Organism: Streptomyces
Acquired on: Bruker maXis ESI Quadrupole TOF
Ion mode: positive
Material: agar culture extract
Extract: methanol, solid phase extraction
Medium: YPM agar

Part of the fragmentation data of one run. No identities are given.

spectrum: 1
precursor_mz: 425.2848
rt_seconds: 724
425.2864(100)
425.3552(5)

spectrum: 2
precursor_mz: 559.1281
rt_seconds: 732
207.0339(8)
209.0297(4)
223.0640(7)
224.0650(5)
225.0627(4)
266.9995(8)
268.0005(7)
268.9959(6)
281.0503(5)
282.0514(4)
355.0679(9)
356.0697(11)
357.0684(6)
559.1292(100)

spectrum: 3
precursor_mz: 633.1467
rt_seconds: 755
207.0327(4)
223.0645(6)
266.9989(8)
267.9990(4)
268.9968(4)
281.0501(6)
282.0510(2)
283.0488(3)
341.0168(4)
342.0178(3)
355.0690(11)
356.0696(7)
357.0674(7)
633.1490(100)

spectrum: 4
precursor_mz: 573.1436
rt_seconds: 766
207.0338(9)
223.0644(6)
237.0801(13)
238.0791(7)
239.0775(10)
266.9974(8)
268.9976(4)
281.0510(16)
282.0519(9)
283.0500(5)
355.0697(8)
356.0708(5)
357.0668(8)
573.1455(100)

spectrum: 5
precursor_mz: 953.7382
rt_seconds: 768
158.9646(5)
200.9553(4)
226.9508(4)
297.2957(4)
311.3118(5)
529.4241(5)
953.7433(100)

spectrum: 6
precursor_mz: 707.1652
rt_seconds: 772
207.0331(4)
223.0644(5)
266.9994(7)
267.9996(3)
281.0507(10)
282.0509(4)
283.0483(3)
341.0172(11)
342.0182(6)
343.0153(4)
355.0692(16)
356.0698(10)
357.0675(6)
707.1673(100)

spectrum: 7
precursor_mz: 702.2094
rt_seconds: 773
147.0684(9)
207.0334(18)
223.0646(31)
266.9992(39)
267.9990(9)
281.0510(47)
282.0514(12)
341.0171(59)
342.0178(15)
343.0148(9)
355.0692(100)
356.0696(29)
357.0670(14)
429.0866(12)

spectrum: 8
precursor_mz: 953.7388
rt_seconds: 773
200.9540(4)
226.9531(3)
297.2967(4)
529.4280(2)
669.4352(3)
950.8201(3)
953.7435(100)

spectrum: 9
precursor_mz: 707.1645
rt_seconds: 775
207.0336(5)
223.0639(6)
266.9987(8)
267.9991(3)
281.0510(9)
282.0513(5)
283.0494(3)
341.0168(12)
342.0173(8)
343.0144(6)
355.0688(16)
356.0692(10)
357.0667(9)
707.1666(100)

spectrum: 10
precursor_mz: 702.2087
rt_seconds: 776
147.0679(13)
207.0332(20)
223.0641(31)
266.9990(34)
268.0005(9)
281.0506(49)
282.0507(11)
283.0480(9)
341.0166(48)
342.0176(19)
355.0688(100)
356.0692(24)
357.0666(18)
429.0872(14)

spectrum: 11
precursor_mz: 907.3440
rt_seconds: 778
200.9520(4)
221.0862(3)
226.9510(7)
341.0170(2)
429.0892(3)
907.3477(100)

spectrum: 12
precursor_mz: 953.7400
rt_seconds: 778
200.9528(5)
226.9516(4)
297.2970(5)
311.3133(4)
381.3914(2)
529.4301(4)
531.4287(3)
953.7427(100)

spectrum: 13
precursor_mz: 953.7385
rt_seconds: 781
193.0545(2)
200.9527(2)
226.9531(6)
267.0390(2)
297.2984(3)
298.3013(2)
311.3117(2)
413.2632(2)
445.3335(2)
529.4330(2)
530.4322(4)
697.6257(2)
953.7422(100)

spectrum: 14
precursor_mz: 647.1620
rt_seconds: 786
237.0794(19)
238.0803(7)
266.9993(14)
267.9997(5)
268.9957(10)
281.0508(13)
282.0522(8)
283.0486(5)
341.0172(6)
343.0152(6)
355.0687(17)
356.0693(13)
357.0667(13)
647.1633(100)

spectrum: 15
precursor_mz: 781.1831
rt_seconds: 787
223.0643(7)
266.9990(10)
267.9995(3)
281.0512(14)
282.0522(5)
283.0487(4)
341.0172(15)
342.0177(6)
343.0151(5)
355.0691(25)
356.0697(14)
357.0674(11)
429.0879(3)
781.1854(100)

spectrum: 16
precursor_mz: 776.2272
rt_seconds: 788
147.0683(7)
207.0331(15)
223.0641(20)
266.9989(29)
281.0509(51)
282.0518(10)
299.0613(7)
341.0175(46)
342.0172(12)
355.0692(100)
356.0699(27)
357.0673(16)
371.1003(10)
429.0879(12)

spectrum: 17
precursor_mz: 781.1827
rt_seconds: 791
207.0323(4)
223.0640(13)
266.9985(10)
268.0007(5)
281.0512(15)
282.0513(8)
341.0172(12)
342.0181(9)
343.0153(7)
355.0686(34)
356.0705(18)
357.0678(9)
429.0859(5)
781.1848(100)

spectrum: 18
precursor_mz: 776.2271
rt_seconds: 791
207.0336(14)
223.0640(32)
266.9995(38)
281.0513(59)
282.0522(17)
283.0482(15)
341.0168(68)
342.0181(12)
343.0161(13)
355.0686(100)
356.0690(45)
357.0662(28)
371.1006(22)
429.0872(25)

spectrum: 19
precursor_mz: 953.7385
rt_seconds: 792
179.0038(2)
200.9533(3)
226.9531(2)
263.0935(1)
297.2960(4)
298.2999(2)
311.3109(2)
315.3072(1)
446.3328(2)
529.4238(2)
530.4269(2)
950.8189(2)
951.8764(1)
953.7428(100)

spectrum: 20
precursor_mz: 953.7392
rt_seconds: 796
179.0042(2)
193.0541(1)
200.9520(2)
226.9522(4)
263.0940(2)
297.2959(3)
311.3112(2)
315.3079(2)
431.2812(2)
445.3335(2)
529.4252(2)
530.4282(2)
951.8259(2)
953.7429(100)

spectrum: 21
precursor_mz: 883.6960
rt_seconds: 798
200.9528(10)
226.9518(4)
336.9276(4)
439.2211(4)
773.6647(3)
881.7037(43)
883.7001(100)

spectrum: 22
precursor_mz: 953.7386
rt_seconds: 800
179.0028(2)
200.9544(1)
226.9522(6)
277.1469(2)
297.2980(3)
298.2982(2)
311.3135(2)
445.3313(2)
529.4280(2)
530.4259(2)
546.8654(1)
949.8150(1)
950.8192(1)
953.7432(100)

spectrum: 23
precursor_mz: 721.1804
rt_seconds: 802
223.0647(4)
237.0798(20)
238.0812(6)
266.9990(11)
267.9999(4)
281.0516(10)
282.0510(5)
341.0172(16)
342.0171(11)
343.0156(9)
355.0690(24)
356.0701(14)
357.0673(12)
721.1827(100)

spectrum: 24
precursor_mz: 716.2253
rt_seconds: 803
207.0326(15)
223.0646(13)
237.0797(69)
238.0802(14)
266.9990(37)
281.0507(38)
282.0514(9)
341.0172(79)
342.0175(16)
343.0150(12)
355.0687(100)
356.0694(30)
357.0671(19)
429.0867(21)

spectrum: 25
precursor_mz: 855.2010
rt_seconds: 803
223.0637(6)
266.9992(7)
281.0507(14)
282.0516(4)
283.0487(4)
341.0169(13)
342.0177(6)
343.0155(5)
355.0692(35)
356.0695(16)
357.0675(12)
371.1001(5)
429.0874(5)
855.2040(100)

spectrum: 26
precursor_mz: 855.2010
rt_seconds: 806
223.0649(5)
266.9997(10)
281.0511(20)
283.0478(7)
341.0170(20)
342.0192(9)
343.0155(6)
355.0688(42)
356.0700(20)
357.0681(16)
371.1017(6)
429.0880(11)
441.2987(5)
855.2040(100)

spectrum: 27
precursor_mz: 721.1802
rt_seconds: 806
174.9559(6)
223.0657(8)
237.0795(35)
266.9982(12)
268.9956(9)
281.0506(10)
341.0163(14)
342.0180(14)
343.0144(10)
355.0698(20)
356.0699(13)
357.0666(18)
430.0881(8)
721.1823(100)

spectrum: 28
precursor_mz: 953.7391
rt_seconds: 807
193.0179(1)
193.0534(1)
200.9528(3)
226.9523(4)
297.2964(3)
298.3001(1)
311.3120(2)
329.3213(1)
381.3912(1)
445.3333(1)
529.4276(1)
949.8317(2)
950.8201(1)
953.7427(100)

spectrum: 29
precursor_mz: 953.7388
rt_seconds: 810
158.9651(2)
200.9527(2)
226.9525(1)
267.0342(1)
297.2955(3)
311.3147(2)
445.3326(1)
529.4246(2)
530.4313(2)
531.4324(2)
546.8546(1)
949.8203(2)
951.8276(1)
953.7429(100)

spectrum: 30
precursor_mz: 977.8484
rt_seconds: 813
158.9651(2)
200.9543(2)
226.9526(4)
937.8566(3)
938.8621(5)
939.8667(3)
940.8514(2)
977.8516(100)

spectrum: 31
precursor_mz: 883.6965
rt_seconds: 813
158.9649(5)
200.9531(7)
226.9516(7)
881.7041(33)
883.7001(100)

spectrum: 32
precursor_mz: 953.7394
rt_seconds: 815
158.9664(1)
193.0542(1)
200.9526(2)
226.9548(1)
277.1468(1)
297.2963(2)
298.2998(1)
311.3114(2)
315.3080(1)
446.3375(1)
529.4260(1)
530.4285(2)
950.8215(1)
953.7426(100)

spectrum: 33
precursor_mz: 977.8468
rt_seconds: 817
158.9667(3)
179.0017(3)
200.9557(2)
226.9515(3)
937.8638(4)
938.8604(5)
939.8630(4)
977.8510(100)

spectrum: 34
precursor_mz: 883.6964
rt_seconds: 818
158.9668(3)
200.9525(8)
226.9520(6)
478.8796(3)
783.6882(3)
881.7051(33)
883.7002(100)

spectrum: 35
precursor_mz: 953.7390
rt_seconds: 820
179.0024(1)
200.9535(2)
226.9527(4)
277.1468(1)
297.2986(2)
311.3123(2)
371.3121(1)
445.3334(2)
529.4261(2)
530.4280(2)
614.8495(1)
949.8202(2)
950.8224(1)
953.7429(100)

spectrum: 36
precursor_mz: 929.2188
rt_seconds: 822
223.0635(9)
266.9983(13)
281.0506(18)
282.0515(8)
341.0173(26)
342.0178(13)
343.0160(7)
355.0692(52)
356.0700(27)
357.0669(22)
358.0677(8)
371.1003(9)
429.0877(11)
929.2224(100)

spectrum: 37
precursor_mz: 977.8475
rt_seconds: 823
200.9534(3)
226.9522(4)
937.8558(3)
938.8600(2)
939.8593(2)
973.2310(4)
974.2356(6)
975.2300(6)
976.2224(2)
977.8508(100)

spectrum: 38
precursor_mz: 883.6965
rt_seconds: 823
226.9497(6)
341.0155(3)
783.6823(4)
881.7017(39)
883.6992(100)

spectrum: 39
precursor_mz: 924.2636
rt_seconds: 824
207.0334(11)
223.0651(12)
266.9990(19)
267.9979(9)
281.0505(39)
341.0167(54)
342.0164(15)
343.0138(11)
355.0688(100)
356.0699(32)
357.0670(19)
371.1004(19)
429.0882(28)
430.0869(13)

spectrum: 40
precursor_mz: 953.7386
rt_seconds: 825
158.9648(1)
179.0021(1)
193.0170(1)
200.9524(2)
226.9528(3)
277.1484(1)
297.2948(3)
298.2974(1)
311.3123(2)
381.3899(1)
529.4262(1)
530.4326(1)
950.8229(1)
953.7427(100)

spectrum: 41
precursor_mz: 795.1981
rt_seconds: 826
237.0797(22)
238.0814(6)
239.0779(7)
266.9995(11)
281.0510(22)
282.0523(8)
283.0497(6)
341.0171(18)
342.0173(10)
343.0149(9)
355.0693(35)
356.0698(17)
357.0668(12)
795.2018(100)

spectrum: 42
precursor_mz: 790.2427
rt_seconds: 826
147.0684(9)
207.0334(14)
223.0639(11)
237.0797(53)
266.9989(28)
281.0513(58)
282.0516(10)
341.0168(47)
342.0174(16)
355.0693(100)
356.0700(27)
357.0678(13)
371.1002(10)
429.0881(16)

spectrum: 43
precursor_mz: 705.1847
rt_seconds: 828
207.0333(6)
223.0642(7)
266.9988(13)
268.9982(7)
281.0513(20)
282.0513(9)
283.0492(7)
341.0164(15)
342.0187(11)
343.0154(4)
355.0697(32)
356.0700(15)
357.0668(17)
705.1877(100)

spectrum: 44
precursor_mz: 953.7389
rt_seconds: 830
158.9665(2)
179.0011(2)
193.0521(1)
200.9527(2)
226.9531(2)
263.0930(1)
297.2992(3)
298.2994(2)
311.3116(2)
446.3325(1)
529.4235(2)
699.6072(1)
950.8258(1)
953.7419(100)

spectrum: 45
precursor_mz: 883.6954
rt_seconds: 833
200.9530(6)
226.9518(4)
783.6904(3)
881.7034(49)
883.6996(100)

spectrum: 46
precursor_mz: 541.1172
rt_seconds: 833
147.0679(6)
200.9532(3)
207.0332(2)
221.0854(2)
281.0506(17)
282.0518(12)
283.0487(11)
284.0492(2)
300.0604(2)
326.9661(3)
327.9651(4)
328.9637(4)
416.0348(2)
541.1190(100)

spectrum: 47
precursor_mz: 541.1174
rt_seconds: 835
147.0683(7)
200.9531(2)
207.0327(3)
221.0844(2)
281.0505(17)
282.0511(14)
283.0490(12)
284.0492(2)
326.9642(3)
327.9651(4)
328.9630(3)
416.0368(2)
417.0330(2)
541.1189(100)

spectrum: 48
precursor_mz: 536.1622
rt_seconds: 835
147.0683(21)
207.0338(7)
221.0847(11)
223.0645(4)
281.0510(100)
282.0516(25)
283.0491(11)
299.0609(10)
326.9651(23)
327.9655(7)
328.9622(4)
341.0172(11)
415.0355(11)
416.0366(5)

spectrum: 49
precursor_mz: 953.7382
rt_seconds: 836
179.0025(1)
193.0547(1)
200.9534(2)
226.9524(2)
267.0356(1)
297.2987(2)
311.3145(1)
529.4262(2)
530.4321(1)
546.8707(1)
591.3915(1)
950.8187(1)
951.8219(1)
953.7429(100)

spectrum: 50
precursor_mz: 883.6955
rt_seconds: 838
158.9662(4)
200.9529(7)
226.9506(7)
395.2353(3)
783.6885(7)
869.3666(5)
881.7032(48)
883.6991(100)

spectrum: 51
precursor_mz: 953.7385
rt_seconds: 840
179.0042(2)
200.9538(2)
226.9515(4)
267.0356(1)
297.2968(3)
311.3122(2)
329.3242(1)
381.3920(2)
529.4240(3)
530.4302(2)
698.6137(1)
891.3510(2)
950.8175(2)
953.7427(100)

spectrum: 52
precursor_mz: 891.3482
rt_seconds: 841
158.9645(1)
200.9533(1)
226.9522(3)
310.9264(1)
415.1418(5)
416.1474(2)
478.8786(1)
499.1982(1)
783.6872(7)
784.6920(5)
785.6888(2)
887.7028(2)
891.3515(100)

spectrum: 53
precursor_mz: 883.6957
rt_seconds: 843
158.9663(3)
200.9532(6)
226.9529(7)
478.8784(4)
783.6848(3)
881.7064(42)
883.6996(100)

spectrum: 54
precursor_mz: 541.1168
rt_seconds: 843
147.0693(11)
200.9528(36)
221.0844(5)
281.0506(24)
282.0513(13)
283.0487(5)
300.0587(6)
327.9630(7)
328.9637(6)
341.0174(5)
541.1187(100)

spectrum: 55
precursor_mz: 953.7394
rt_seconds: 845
158.9670(1)
179.0029(1)
193.0543(2)
200.9545(1)
226.9517(2)
277.1478(2)
297.2978(3)
311.3149(2)
529.4289(2)
530.4293(1)
531.4279(1)
949.8205(2)
950.8269(1)
953.7433(100)

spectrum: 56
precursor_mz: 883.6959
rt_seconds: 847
158.9668(4)
200.9533(6)
226.9518(4)
771.6720(4)
783.6826(6)
881.7039(50)
883.7000(100)

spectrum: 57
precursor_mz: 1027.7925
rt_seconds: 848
158.9672(4)
200.9527(5)
226.9527(8)
297.2997(4)
770.6674(5)
1025.8015(67)
1027.7980(100)

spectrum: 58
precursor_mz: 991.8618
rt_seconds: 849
200.9529(5)
221.0847(6)
226.9521(6)
266.9989(4)
281.0514(13)
295.1018(4)
341.0172(9)
355.0706(16)
371.0996(3)
429.0862(5)
991.8660(100)

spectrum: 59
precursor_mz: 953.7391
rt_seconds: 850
179.0018(1)
193.0547(2)
226.9506(2)
297.2970(5)
298.2993(1)
311.3123(2)
329.3235(1)
445.3341(1)
446.3365(1)
529.4271(1)
530.4299(1)
950.8246(2)
951.8326(1)
953.7428(100)

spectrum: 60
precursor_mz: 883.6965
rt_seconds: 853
158.9638(5)
200.9533(10)
226.9520(5)
326.9160(3)
546.8712(3)
783.6880(4)
881.7030(49)
883.6996(100)

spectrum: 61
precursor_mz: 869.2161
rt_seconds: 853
147.0685(9)
237.0797(28)
266.9986(11)
267.9998(8)
281.0511(22)
341.0175(28)
342.0179(13)
343.0138(13)
355.0691(44)
356.0697(24)
357.0672(24)
371.0999(7)
429.0887(10)
869.2206(100)

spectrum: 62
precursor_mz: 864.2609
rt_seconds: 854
221.0847(16)
223.0638(13)
237.0790(60)
266.9990(32)
281.0508(46)
282.0506(14)
341.0172(58)
342.0175(14)
343.0150(13)
355.0689(100)
356.0700(36)
357.0685(16)
371.0995(16)
429.0873(20)

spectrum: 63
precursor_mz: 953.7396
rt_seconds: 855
158.9678(1)
179.0018(1)
193.0190(1)
193.0557(1)
226.9524(2)
297.2979(4)
298.2993(2)
311.3129(1)
445.3336(2)
529.4291(2)
530.4282(1)
531.4256(1)
951.8281(1)
953.7432(100)

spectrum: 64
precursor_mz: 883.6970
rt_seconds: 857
226.9526(7)
881.7062(53)
883.7004(100)

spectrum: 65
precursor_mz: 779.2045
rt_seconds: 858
223.0633(9)
266.9983(23)
281.0509(26)
282.0514(12)
283.0478(10)
341.0179(28)
342.0176(17)
343.0146(8)
355.0682(61)
356.0699(32)
357.0670(27)
429.0876(10)
777.2283(10)
779.2069(100)

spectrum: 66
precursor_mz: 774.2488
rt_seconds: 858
147.0687(18)
207.0329(16)
221.0850(23)
223.0637(22)
266.9988(30)
281.0509(63)
282.0503(11)
283.0492(14)
341.0172(46)
342.0168(16)
355.0694(100)
356.0706(23)
357.0670(20)
429.0876(12)

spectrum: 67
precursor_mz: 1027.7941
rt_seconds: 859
200.9532(9)
226.9514(7)
297.2986(6)
501.3522(5)
1022.8575(5)
1023.8687(4)
1025.7999(68)
1027.7985(100)

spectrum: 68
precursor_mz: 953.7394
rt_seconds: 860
193.0562(2)
200.9524(2)
226.9503(3)
227.2230(1)
277.1483(2)
297.2971(3)
311.3124(3)
431.2815(1)
432.2787(1)
529.4281(3)
530.4316(2)
950.8237(1)
951.8287(1)
953.7426(100)

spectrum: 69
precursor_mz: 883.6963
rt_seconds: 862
200.9535(3)
226.9518(7)
546.8661(4)
881.7025(44)
883.7014(100)

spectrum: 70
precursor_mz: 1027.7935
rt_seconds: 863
158.9675(5)
200.9527(6)
226.9524(10)
249.0806(9)
297.2964(3)
1023.8600(4)
1025.8011(43)
1027.7982(100)

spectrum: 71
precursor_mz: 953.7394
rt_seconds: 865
158.9664(1)
200.9526(2)
226.9530(2)
277.1483(1)
297.2980(3)
298.2995(1)
311.3130(2)
312.3128(1)
315.3091(1)
445.3336(1)
529.4271(2)
697.6185(1)
698.6143(1)
953.7433(100)

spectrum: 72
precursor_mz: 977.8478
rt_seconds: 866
179.0020(1)
200.9525(4)
226.9513(2)
937.8596(2)
938.8577(5)
939.8616(2)
975.8375(2)
977.8517(100)

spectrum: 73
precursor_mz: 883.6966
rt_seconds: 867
158.9662(3)
200.9536(5)
226.9520(5)
771.6777(5)
773.6616(3)
783.6887(7)
881.7021(42)
883.7010(100)

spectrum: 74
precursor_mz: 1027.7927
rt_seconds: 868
158.9674(5)
169.9629(5)
200.9524(5)
226.9522(11)
1022.8751(4)
1023.8612(4)
1025.8002(67)
1027.7981(100)

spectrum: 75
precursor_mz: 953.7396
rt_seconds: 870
179.0020(1)
193.0536(2)
200.9538(2)
226.9522(3)
297.2969(4)
298.3002(2)
311.3118(2)
329.3236(1)
381.3907(1)
529.4263(2)
530.4318(3)
699.6154(1)
950.8220(2)
953.7432(100)

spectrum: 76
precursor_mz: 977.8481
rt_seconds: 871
158.9658(2)
179.0046(2)
200.9540(2)
226.9523(2)
937.8576(4)
938.8570(5)
939.8433(2)
977.8512(100)

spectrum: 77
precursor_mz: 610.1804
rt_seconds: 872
147.0680(16)
200.9534(11)
221.0848(54)
266.9993(63)
267.9991(14)
281.0509(56)
283.0481(9)
285.0092(12)
326.9651(11)
355.0694(100)
356.0692(34)
357.0680(16)
400.9840(18)
401.9840(10)

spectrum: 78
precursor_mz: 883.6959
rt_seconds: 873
158.9668(4)
226.9525(4)
772.6705(3)
783.6921(3)
881.7049(48)
883.7021(100)

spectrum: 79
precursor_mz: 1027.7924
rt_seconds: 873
158.9667(3)
200.9535(4)
226.9514(4)
615.4932(4)
1025.7993(50)
1027.7970(100)

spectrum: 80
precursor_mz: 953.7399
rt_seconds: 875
158.9680(1)
179.0021(1)
193.0542(1)
200.9534(2)
226.9518(2)
297.2968(4)
298.2999(2)
311.3132(4)
381.3902(1)
445.3328(1)
446.3360(1)
529.4288(2)
698.6176(2)
953.7430(100)

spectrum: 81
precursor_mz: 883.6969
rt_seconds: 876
200.9518(5)
226.9541(7)
410.8924(3)
478.8794(3)
546.8604(4)
783.6878(4)
881.7026(38)
883.6993(100)

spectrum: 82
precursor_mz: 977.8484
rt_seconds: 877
158.9679(1)
200.9512(2)
226.9524(2)
937.8552(3)
938.8590(4)
939.8702(2)
940.8624(2)
977.8511(100)

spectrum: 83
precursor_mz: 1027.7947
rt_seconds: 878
158.9675(6)
200.9527(7)
226.9512(7)
1022.8564(6)
1025.8027(70)
1027.7981(100)

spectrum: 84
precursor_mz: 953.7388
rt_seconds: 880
193.0551(1)
200.9531(2)
226.9516(3)
267.0363(1)
277.1489(1)
297.2964(2)
298.3014(1)
311.3129(3)
381.3938(1)
445.3321(3)
529.4261(1)
530.4326(1)
950.8189(1)
953.7435(100)

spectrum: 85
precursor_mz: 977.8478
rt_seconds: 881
158.9678(1)
180.0065(2)
200.9531(3)
937.8654(3)
938.8699(3)
939.8641(2)
940.8651(3)
977.8511(100)

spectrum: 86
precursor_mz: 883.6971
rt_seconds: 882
158.9658(5)
200.9534(7)
226.9535(9)
478.8773(3)
546.8709(3)
783.6871(6)
880.7379(3)
881.7055(40)
883.7010(100)

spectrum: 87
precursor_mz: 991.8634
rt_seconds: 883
221.0836(4)
226.9504(9)
938.8666(5)
991.8682(100)

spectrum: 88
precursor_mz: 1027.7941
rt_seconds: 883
200.9527(5)
226.9538(9)
1022.8640(4)
1025.8014(57)
1027.7985(100)

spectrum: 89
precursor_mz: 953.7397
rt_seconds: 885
179.0040(3)
193.0547(1)
200.9520(2)
226.9522(2)
277.1474(1)
297.2964(4)
298.2990(1)
311.3141(3)
312.3156(1)
445.3330(2)
446.3390(2)
529.4273(2)
530.4297(2)
953.7435(100)

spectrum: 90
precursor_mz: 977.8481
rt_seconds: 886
179.0012(1)
200.9527(3)
226.9526(3)
417.2661(2)
938.8628(4)
939.8563(3)
977.8521(100)

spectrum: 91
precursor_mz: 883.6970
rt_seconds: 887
200.9534(4)
226.9525(4)
478.8766(5)
783.6902(3)
881.7029(33)
883.7018(100)
